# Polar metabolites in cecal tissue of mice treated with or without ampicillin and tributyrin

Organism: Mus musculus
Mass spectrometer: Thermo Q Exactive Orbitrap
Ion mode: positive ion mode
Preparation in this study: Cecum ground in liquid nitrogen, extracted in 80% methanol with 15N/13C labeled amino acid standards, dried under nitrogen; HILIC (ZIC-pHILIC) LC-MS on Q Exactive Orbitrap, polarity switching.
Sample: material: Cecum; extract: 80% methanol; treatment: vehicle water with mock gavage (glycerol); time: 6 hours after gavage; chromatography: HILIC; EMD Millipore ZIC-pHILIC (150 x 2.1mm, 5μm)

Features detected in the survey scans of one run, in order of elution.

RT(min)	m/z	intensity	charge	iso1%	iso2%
9.74	240.142	1.4e5	-	-	-
9.74	133.072	8.4e4	-	-	-
9.74	133.049	7.3e4	-	-	-
9.74	238.118	7.2e4	-	-	-
9.75	502.158	2.6e5	1	21	-
9.77	115.123	4.9e5	-	-	-
9.77	143.154	4.9e5	-	-	-
9.77	218.114	3.4e5	-	-	-
9.77	400.183	2.0e5	-	-	-
9.77	309.042	1.8e5	-	-	-
9.77	142.086	1.5e5	-	-	-
9.77	152.057	1.4e5	-	-	-
9.77	178.053	1.4e5	-	-	-
9.77	100.050	1.2e5	-	-	-
9.77	127.086	1.1e5	-	-	-
9.77	255.134	9.8e4	-	-	-
9.77	296.116	9.0e4	-	-	-
9.77	407.200	8.0e4	-	-	-
9.77	207.159	7.6e4	-	-	-
9.77	278.106	7.5e4	-	-	-
9.77	189.087	7.1e4	-	-	-
9.77	161.165	6.9e4	-	-	-
9.77	252.109	5.8e4	-	-	-
9.77	107.070	5.5e4	-	-	-
9.77	216.098	5.0e4	-	-	-
9.77	180.159	4.4e4	-	-	-
9.80	176.128	6.8e5	1	8	-
9.80	114.091	4.5e5	-	-	-
9.80	174.124	3.5e5	-	-	-
9.80	112.087	1.7e5	-	-	-
9.80	126.066	1.7e5	-	-	-
9.80	99.055	1.6e5	-	-	-
9.80	191.164	1.5e5	-	-	-
9.80	199.063	1.4e5	-	-	-
9.80	228.196	1.3e5	-	-	-
9.80	84.056	9.9e4	-	-	-
9.80	113.071	8.2e4	-	-	-
9.80	305.124	7.7e4	-	-	-
9.80	80.049	7.7e4	-	-	-
9.80	115.069	7.5e4	-	-	-
